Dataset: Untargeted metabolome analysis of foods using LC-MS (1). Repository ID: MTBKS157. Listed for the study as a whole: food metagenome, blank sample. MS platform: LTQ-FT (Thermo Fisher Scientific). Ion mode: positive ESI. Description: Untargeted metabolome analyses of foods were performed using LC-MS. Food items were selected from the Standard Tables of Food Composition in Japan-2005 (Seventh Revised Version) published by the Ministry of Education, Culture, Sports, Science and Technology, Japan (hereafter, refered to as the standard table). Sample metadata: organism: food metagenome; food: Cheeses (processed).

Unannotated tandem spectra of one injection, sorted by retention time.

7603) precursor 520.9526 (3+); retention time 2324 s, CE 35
m/z,Relative intensity
391.3320,34
464.4684,1000
465.2993,26
634.4730,43
696.1024,558

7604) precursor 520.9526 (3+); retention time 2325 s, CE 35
m/z,Relative intensity
464.4786,1000
465.3166,37
574.0941,21
634.4276,37
696.1904,560

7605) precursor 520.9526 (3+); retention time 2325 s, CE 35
m/z,Relative intensity
391.2471,30
464.5771,1000
465.7120,22
634.4500,45
695.9538,277
696.6574,266

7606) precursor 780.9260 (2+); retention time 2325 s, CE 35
m/z,Relative intensity
573.9135,86
574.5511,34
580.4932,45
621.1243,40
630.1797,166
665.5699,114
674.5296,39
687.6392,249
696.1277,1000
705.9075,65
715.1561,337
731.7365,58
763.7498,38
772.6082,58
821.5340,41
1129.6179,50
1146.6755,160
1147.7458,53

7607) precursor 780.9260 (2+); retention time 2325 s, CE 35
m/z,Relative intensity
573.8993,107
580.5225,82
630.1017,340
665.5900,162
674.4068,56
687.4427,285
688.1779,122
695.9450,1000
696.5950,736
706.2606,75
714.9755,387
715.5774,269
731.7845,104
772.6746,199
821.5665,83
1014.6533,49
1146.6589,232
1147.6282,136

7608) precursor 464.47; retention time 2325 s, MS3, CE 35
m/z,Relative intensity
217.1884,750
227.0803,48
232.1807,34
245.1782,1000
246.1193,47
326.2149,139
337.8043,158
357.2712,28
383.0471,246
393.8726,38
402.8597,142
411.4417,50
426.0117,37
426.7408,52
432.0603,107
443.5713,68
449.2879,125
452.7189,199

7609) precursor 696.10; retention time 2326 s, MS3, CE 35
m/z,Relative intensity
216.9388,38
245.1382,105
507.9736,144
565.4093,82
566.0560,49
570.4118,37
571.7075,34
574.0031,1000
580.4547,102
621.1863,106
630.0887,686
630.8651,26
639.0521,89
647.6492,63
674.4504,62
678.8197,37
687.4417,574
688.0717,98

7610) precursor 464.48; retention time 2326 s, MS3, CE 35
m/z,Relative intensity
217.1089,523
218.1532,100
245.1031,1000
246.1794,96
326.0921,32
329.3744,27
333.0969,32
334.3465,72
337.8620,63
383.1322,90
387.7556,27
411.3180,26
420.4897,25
425.1137,32
426.6289,20
432.0654,67
443.6592,21
452.5196,231

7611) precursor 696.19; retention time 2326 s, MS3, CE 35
m/z,Relative intensity
245.0479,50
458.5952,33
471.2366,29
499.0293,54
508.0898,32
542.5110,32
565.3687,62
574.0810,1000
580.3723,114
581.5208,34
621.2487,90
629.9557,464
630.6483,111
640.2969,30
674.4307,51
678.8399,67
679.5343,33
687.5483,380

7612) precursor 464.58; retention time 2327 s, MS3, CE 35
m/z,Relative intensity
217.1499,724
218.2253,110
227.2170,70
245.0623,1000
245.9985,146
309.5407,52
326.2334,145
337.8644,122
345.4492,61
383.0314,118
388.2409,48
394.5117,63
421.0219,65
426.6588,87
432.2430,144
449.7209,61
452.2288,295
453.0410,139

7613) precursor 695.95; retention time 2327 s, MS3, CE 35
m/z,Relative intensity
217.2579,30
471.0616,30
489.5626,28
508.0639,111
565.6945,182
570.3707,84
574.1891,1000
580.5981,34
616.0021,85
620.7782,32
621.4563,85
630.1794,785
638.6620,31
648.1487,34
673.8103,35
674.5151,125
687.4229,293
688.1174,148

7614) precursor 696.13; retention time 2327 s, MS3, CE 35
m/z,Relative intensity
244.9668,45
425.3397,39
507.9043,108
542.4401,37
565.4479,169
570.4116,61
573.9750,1000
580.5607,62
616.6274,32
620.8567,54
621.4677,61
629.9559,474
630.5894,197
638.8805,36
647.4085,42
674.5932,52
678.5482,42
687.4899,386
